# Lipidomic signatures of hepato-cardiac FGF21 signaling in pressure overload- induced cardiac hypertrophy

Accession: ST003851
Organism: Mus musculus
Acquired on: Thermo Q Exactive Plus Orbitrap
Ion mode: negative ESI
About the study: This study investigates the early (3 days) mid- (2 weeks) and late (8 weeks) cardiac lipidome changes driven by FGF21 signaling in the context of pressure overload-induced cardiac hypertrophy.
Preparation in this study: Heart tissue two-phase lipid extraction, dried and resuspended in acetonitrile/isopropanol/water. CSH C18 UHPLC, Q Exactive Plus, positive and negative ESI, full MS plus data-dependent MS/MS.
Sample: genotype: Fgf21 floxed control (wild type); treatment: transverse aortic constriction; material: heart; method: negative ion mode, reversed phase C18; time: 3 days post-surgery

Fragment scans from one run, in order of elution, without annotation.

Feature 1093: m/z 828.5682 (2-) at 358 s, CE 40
MZ <- c(168.0420, 279.2326, 280.2360, 281.2395, 766.5447, 767.5383, 768.5481, 828.5648)
height <- c(2, 60, 63, 22, 4, 7, 100, 2)

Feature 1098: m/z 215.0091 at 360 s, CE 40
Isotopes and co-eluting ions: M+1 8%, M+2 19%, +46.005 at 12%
MZ <- c(116.9943, 120.9894, 128.9943, 144.0082, 147.0045, 166.9920, 171.0196, 171.1036, 174.9998, 194.9867, 195.0065, 215.0101)
height <- c(5, 2, 5, 14, 2, 8, 2, 2, 3, 10, 5, 100)

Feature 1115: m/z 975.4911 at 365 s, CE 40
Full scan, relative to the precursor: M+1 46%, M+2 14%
MZ <- c(82.8712, 89.9242, 90.9225, 90.9321, 91.9299, 93.9456, 107.9248, 109.9406, 112.8478, 149.9359, 192.9287, 193.9259, 309.2139, 387.6890, 448.7937, 512.4320, 859.7319)
height <- c(9, 13, 47, 75, 100, 15, 28, 22, 10, 91, 19, 56, 10, 11, 10, 9, 12)

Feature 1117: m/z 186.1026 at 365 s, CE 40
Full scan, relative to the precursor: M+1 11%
MZ <- c(92.9943, 96.9259, 97.9301, 99.9241, 111.1454, 111.8932, 115.9193, 116.9943, 119.0090, 122.1032, 127.8881, 145.0758, 158.8912, 166.9913, 170.0712, 186.1029)
height <- c(2, 2, 2, 4, 2, 3, 5, 4, 2, 2, 2, 4, 3, 5, 19, 100)

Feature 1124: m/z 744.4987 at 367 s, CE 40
MZ <- c(78.9574, 111.0799, 140.0105, 157.8093, 196.0370, 230.0588, 283.2411, 327.2329, 434.2680, 511.4877, 581.4832, 744.5026)
height <- c(49, 5, 11, 6, 6, 6, 30, 100, 27, 5, 5, 35)

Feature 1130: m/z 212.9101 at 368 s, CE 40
MZ <- c(68.9942, 99.9244, 112.9839, 116.9940, 118.9229, 128.9943, 144.9892, 152.9944, 164.9953, 172.9846, 173.0008, 192.9895, 193.0066, 212.9105)
height <- c(7, 2, 4, 5, 100, 3, 5, 3, 5, 3, 3, 14, 3, 27)

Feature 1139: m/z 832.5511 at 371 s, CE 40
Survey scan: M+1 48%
MZ <- c(63.0460, 78.9574, 84.0686, 94.0523, 171.9233, 179.2075, 281.2247, 325.2168, 327.2327, 523.7738, 552.0874, 772.5336)
height <- c(14, 43, 15, 15, 17, 19, 23, 41, 19, 18, 17, 100)

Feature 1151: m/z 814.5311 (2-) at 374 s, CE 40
MZ <- c(131.8158, 139.5802, 140.0109, 152.4004, 171.2358, 279.2300, 283.2438, 284.2457, 285.7639, 305.2485, 306.2531, 307.2554, 327.2328, 328.2377, 329.2402, 503.2998, 585.8701, 754.5336, 814.5322)
height <- c(5, 4, 5, 4, 5, 10, 12, 11, 5, 30, 30, 12, 40, 33, 15, 6, 5, 14, 100)

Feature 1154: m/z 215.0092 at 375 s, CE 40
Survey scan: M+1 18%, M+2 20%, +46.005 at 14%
MZ <- c(59.0123, 99.9246, 111.0040, 116.9939, 120.9211, 126.9987, 128.9946, 130.9944, 144.0078, 147.0040, 154.9934, 166.9918, 171.0197, 171.1010, 175.0009, 194.9868, 195.0068, 215.0101)
height <- c(2, 2, 2, 9, 3, 4, 6, 2, 11, 3, 2, 8, 2, 2, 4, 10, 6, 100)

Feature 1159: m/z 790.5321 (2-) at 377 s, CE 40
MZ <- c(140.0107, 146.5180, 163.3866, 168.0422, 196.0376, 224.0692, 239.2373, 241.2174, 242.2217, 255.2330, 256.0675, 277.2788, 279.2328, 280.2363, 281.2379, 283.2426, 286.2621, 327.2330, 329.2492, 330.2523, 331.2553, 375.2341, 419.9400, 448.0806, 477.2812, 480.3075, 703.4756, 730.5321, 790.5377, 1359.6792)
height <- c(4, 3, 2, 3, 2, 3, 5, 6, 5, 37, 2, 2, 25, 23, 9, 8, 2, 33, 16, 17, 12, 4, 2, 2, 3, 6, 5, 27, 100, 3)

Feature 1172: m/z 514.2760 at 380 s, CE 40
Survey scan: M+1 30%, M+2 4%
MZ <- c(99.9243, 115.9193, 116.9272, 131.9142, 145.9303, 485.2728, 514.2754)
height <- c(100, 38, 70, 2, 9, 11, 34)

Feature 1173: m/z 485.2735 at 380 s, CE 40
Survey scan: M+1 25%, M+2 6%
MZ <- c(99.9243, 115.9194, 116.9272, 485.2730)
height <- c(8, 98, 100, 20)

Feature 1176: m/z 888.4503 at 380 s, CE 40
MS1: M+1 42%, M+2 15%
MZ <- c(78.9575, 96.9682, 99.9243, 114.9479, 115.9194, 116.9270, 141.9591, 152.9945, 179.8914, 180.8989, 196.0379, 196.8941, 204.9246, 222.9353, 279.2327, 329.2488, 415.2240, 542.2042, 590.1968, 786.5226, 828.4080, 870.4412, 888.4509)
height <- c(100, 4, 25, 8, 16, 4, 12, 12, 27, 5, 4, 44, 4, 4, 23, 8, 6, 5, 5, 5, 15, 16, 44)

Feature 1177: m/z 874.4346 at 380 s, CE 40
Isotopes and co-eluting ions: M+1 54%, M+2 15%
MZ <- c(78.9575, 99.9244, 115.9193, 141.9591, 150.9791, 152.9947, 178.8831, 179.8913, 180.8988, 194.8792, 196.0371, 196.8941, 267.2336, 279.2325, 327.2329, 503.4749, 530.1991, 548.2087, 588.1898, 746.8068, 814.3950, 814.5438, 856.4253, 874.4391)
height <- c(100, 24, 15, 7, 3, 15, 4, 26, 8, 4, 4, 42, 28, 10, 19, 4, 15, 6, 4, 4, 9, 6, 16, 46)

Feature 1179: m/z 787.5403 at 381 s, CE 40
MZ <- c(78.9575, 91.8908, 121.9999, 140.0106, 159.9323, 166.0269, 221.2438, 279.2330, 280.2357, 281.2484, 283.2415, 284.2453, 326.0615, 327.2319, 328.2361, 476.2775, 505.2847, 787.5363)
height <- c(100, 2, 6, 25, 2, 8, 2, 15, 8, 22, 4, 4, 2, 17, 12, 3, 31, 45)

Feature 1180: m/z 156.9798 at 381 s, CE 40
MZ <- c(97.9298, 113.9249, 114.9326)
height <- c(2, 100, 4)

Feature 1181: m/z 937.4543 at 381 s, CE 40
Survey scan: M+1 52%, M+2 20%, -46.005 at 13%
MZ <- c(68.9005, 68.9337, 78.9574, 83.1150, 122.0004, 139.9063, 140.0106, 152.9947, 155.9020, 167.8918, 170.8900, 182.0216, 187.8919, 196.0372, 226.9414, 240.9559, 252.9555, 270.9657, 279.2340, 288.9763, 329.2481, 533.2012, 535.2104, 551.2067, 553.2231, 579.2021, 585.2300, 629.2184, 845.4463)
height <- c(2, 2, 100, 2, 3, 3, 6, 3, 4, 3, 3, 2, 5, 16, 3, 3, 6, 11, 8, 4, 3, 4, 11, 6, 3, 38, 3, 10, 18)

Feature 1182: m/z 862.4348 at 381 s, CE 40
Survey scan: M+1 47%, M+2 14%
MZ <- c(74.1094, 78.9575, 80.0091, 99.9244, 114.9483, 115.9192, 116.9194, 116.9271, 152.9943, 158.9747, 159.9749, 179.8914, 180.8994, 196.8947, 279.2328, 281.2488, 508.9920, 542.2029, 802.3893, 802.5396, 829.0997, 844.4249, 862.4370)
height <- c(6, 100, 7, 26, 9, 76, 20, 8, 10, 16, 12, 24, 7, 33, 15, 10, 8, 13, 20, 12, 8, 19, 45)

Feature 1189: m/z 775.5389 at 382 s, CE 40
MZ <- c(59.0124, 69.0328, 78.9575, 96.9682, 121.9997, 129.8538, 140.0107, 141.0133, 152.9941, 186.0332, 196.0372, 229.1959, 267.2331, 268.2366, 281.2485, 282.2519, 283.2445, 284.2462, 303.8558, 327.2336, 328.2367, 420.3477, 447.2702, 464.2765, 465.2821)
height <- c(13, 3, 54, 2, 5, 3, 15, 3, 5, 3, 10, 5, 93, 56, 66, 68, 29, 26, 3, 96, 100, 3, 3, 16, 15)

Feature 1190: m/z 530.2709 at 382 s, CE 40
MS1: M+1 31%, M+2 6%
MZ <- c(79.0843, 99.9243, 115.9193, 116.9273, 144.9217, 147.8352, 160.8918, 161.8931, 355.8435, 485.2718)
height <- c(6, 66, 100, 48, 16, 6, 37, 86, 7, 11)

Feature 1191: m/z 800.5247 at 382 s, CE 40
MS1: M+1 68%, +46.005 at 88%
MZ <- c(78.9576, 152.9947, 255.2341, 277.2166, 279.2331, 283.2434, 327.2345, 437.9468, 474.8024, 490.2924, 699.0112, 740.5328, 800.5268)
height <- c(80, 11, 37, 54, 13, 35, 100, 10, 10, 14, 11, 43, 89)

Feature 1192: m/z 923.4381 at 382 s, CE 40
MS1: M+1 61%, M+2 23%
MZ <- c(72.9265, 78.9574, 116.9274, 196.0371, 228.7492, 257.9967, 267.2335, 269.0678, 436.2336, 523.2180, 567.2037, 573.6121, 855.0105)
height <- c(13, 100, 56, 23, 12, 12, 25, 11, 14, 27, 39, 13, 14)

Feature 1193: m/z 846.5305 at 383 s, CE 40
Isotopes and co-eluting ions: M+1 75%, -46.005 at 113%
MZ <- c(71.9314, 78.9573, 109.0121, 281.2482, 283.2430, 327.2328, 544.4937, 846.5392)
height <- c(14, 46, 12, 53, 23, 100, 16, 60)

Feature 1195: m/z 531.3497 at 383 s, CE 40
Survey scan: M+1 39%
MZ <- c(61.0087, 62.0394, 82.9281, 99.9243, 115.1257, 115.9192, 116.9193, 116.9269, 160.8917, 161.8929, 162.8924, 202.2199, 207.8883, 237.2536, 527.8228, 531.3547)
height <- c(5, 4, 4, 7, 4, 16, 5, 8, 4, 15, 100, 4, 4, 5, 6, 20)

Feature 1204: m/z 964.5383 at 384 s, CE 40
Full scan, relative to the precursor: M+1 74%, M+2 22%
MZ <- c(99.9241, 115.9193, 116.9270, 158.9743)
height <- c(3, 100, 3, 29)

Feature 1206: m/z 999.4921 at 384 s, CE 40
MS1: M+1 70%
MZ <- c(89.9241, 90.9221, 90.9321, 91.9299, 93.9454, 107.9249, 109.9406, 149.9358, 192.9290, 193.9262, 216.7776, 265.7034, 304.3232, 340.2618, 672.5677, 851.9537, 855.8686)
height <- c(13, 48, 81, 100, 14, 31, 21, 97, 19, 47, 10, 12, 10, 11, 14, 12, 12)

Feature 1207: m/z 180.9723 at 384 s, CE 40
MZ <- c(68.9940, 70.0475, 79.9558, 92.9922, 94.9923, 104.9936, 105.0630, 108.9887, 117.0145, 132.9891, 136.9824, 140.9951, 160.9846, 161.0015, 180.9727)
height <- c(9, 4, 4, 68, 5, 4, 3, 3, 5, 7, 100, 5, 6, 7, 14)

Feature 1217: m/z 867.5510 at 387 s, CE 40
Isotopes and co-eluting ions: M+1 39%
MZ <- c(61.9868, 76.1092, 231.9772, 298.1906)
height <- c(100, 3, 4, 4)

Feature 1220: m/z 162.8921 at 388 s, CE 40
MZ <- c(54.0034, 91.0178, 92.9943, 94.9922, 118.9913, 119.0124, 138.1434, 142.9918, 145.8893, 152.9432, 162.8925)
height <- c(2, 2, 13, 2, 3, 2, 1, 7, 3, 2, 100)

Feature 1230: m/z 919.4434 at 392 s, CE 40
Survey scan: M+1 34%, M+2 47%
MZ <- c(68.9941, 78.9575, 110.8584, 112.9842, 129.1328, 140.0101, 187.8918, 196.0382, 214.9389, 270.9673, 346.3675, 460.1384, 460.2840, 461.2839, 473.7790, 519.2169, 563.2086, 827.4360)
height <- c(11, 100, 5, 29, 6, 6, 7, 7, 8, 11, 6, 6, 20, 10, 7, 12, 42, 18)

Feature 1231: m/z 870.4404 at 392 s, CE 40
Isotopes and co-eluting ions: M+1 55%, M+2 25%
MZ <- c(78.9575, 99.9243, 115.9193, 116.9273, 141.9592, 179.8906, 180.9001, 196.8940, 358.2883, 368.6647, 380.7906, 399.2318, 526.2070, 695.6285, 810.4081, 852.4263, 870.4430)
height <- c(100, 34, 19, 8, 7, 24, 10, 39, 8, 7, 7, 14, 23, 8, 17, 13, 31)

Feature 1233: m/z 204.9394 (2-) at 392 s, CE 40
MZ <- c(50.5217, 61.6410, 65.3288, 67.7435, 70.4261, 90.1790, 92.9942, 96.5940, 116.9945, 120.9891, 140.9953, 144.9899, 154.7194, 157.7413, 160.8917, 162.8925, 164.9963, 169.4506, 185.0020, 204.9400, 218.2560, 227.4221, 273.4620, 299.1287, 302.9388, 304.6770, 361.1456)
height <- c(3, 3, 3, 3, 3, 4, 9, 4, 8, 10, 4, 6, 3, 3, 4, 100, 15, 3, 9, 19, 4, 3, 4, 4, 4, 3, 5)

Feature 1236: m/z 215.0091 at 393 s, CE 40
MZ <- c(70.0709, 116.9943, 128.9944, 144.0081, 147.0048, 163.8848, 166.9914, 171.0198, 171.1018, 194.9870, 195.0044, 215.0099)
height <- c(3, 6, 4, 13, 3, 2, 5, 2, 3, 8, 2, 100)

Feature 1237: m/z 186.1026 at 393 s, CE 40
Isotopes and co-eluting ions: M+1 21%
MZ <- c(71.1015, 99.9240, 107.9298, 113.9250, 116.9944, 142.8966, 145.0755, 158.8918, 170.0712, 186.1027)
height <- c(5, 5, 6, 6, 12, 8, 6, 8, 20, 100)

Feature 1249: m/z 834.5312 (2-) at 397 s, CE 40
MZ <- c(138.4792, 152.9950, 157.9674, 177.1533, 255.4194, 269.2485, 271.5944, 283.2389, 283.2682, 303.2355, 327.2331, 419.2590, 599.6109, 612.8382, 625.3494, 747.4927, 774.5441, 834.5330, 851.2746, 1088.0156)
height <- c(6, 26, 6, 5, 5, 32, 6, 8, 29, 7, 40, 10, 5, 7, 6, 36, 43, 100, 6, 6)

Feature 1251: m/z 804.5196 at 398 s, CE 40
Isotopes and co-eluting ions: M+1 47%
MZ <- c(78.9575, 80.8870, 152.9946, 157.1943, 167.0720, 239.2377, 283.2415, 327.2332, 476.2767, 489.2765, 494.2898, 634.6506, 772.5013, 804.5228)
height <- c(28, 4, 4, 5, 5, 5, 32, 100, 6, 6, 14, 5, 5, 80)

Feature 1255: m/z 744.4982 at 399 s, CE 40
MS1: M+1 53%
MZ <- c(78.9574, 140.0104, 196.0378, 231.9887, 266.9202, 281.2269, 283.2436, 325.2180, 327.2339, 434.2682, 436.2833, 744.5013)
height <- c(78, 13, 29, 17, 13, 100, 18, 64, 52, 20, 36, 55)

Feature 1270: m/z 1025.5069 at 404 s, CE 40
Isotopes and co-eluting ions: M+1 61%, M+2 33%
MZ <- c(72.9376, 89.9242, 90.9223, 90.9320, 91.9299, 107.9249, 109.9405, 149.9360, 192.9285, 193.9258, 498.9531)
height <- c(8, 17, 55, 90, 99, 35, 19, 100, 31, 61, 10)

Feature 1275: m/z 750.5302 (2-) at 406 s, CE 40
MZ <- c(122.9092, 138.4197, 153.9223, 168.0419, 227.1791, 227.2014, 255.2332, 267.2337, 282.0291, 303.2328, 365.6105, 464.2749, 544.6738, 544.7686, 690.5089, 1098.3352)
height <- c(3, 3, 3, 7, 6, 81, 74, 19, 3, 27, 3, 3, 3, 3, 100, 3)

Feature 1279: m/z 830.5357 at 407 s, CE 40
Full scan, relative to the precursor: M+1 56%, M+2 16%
MZ <- c(68.9458, 78.9575, 91.9047, 133.1748, 185.9913, 283.2424, 327.2331, 345.0085, 520.3030, 532.7488, 830.5270)
height <- c(24, 28, 10, 11, 11, 34, 100, 10, 23, 13, 72)
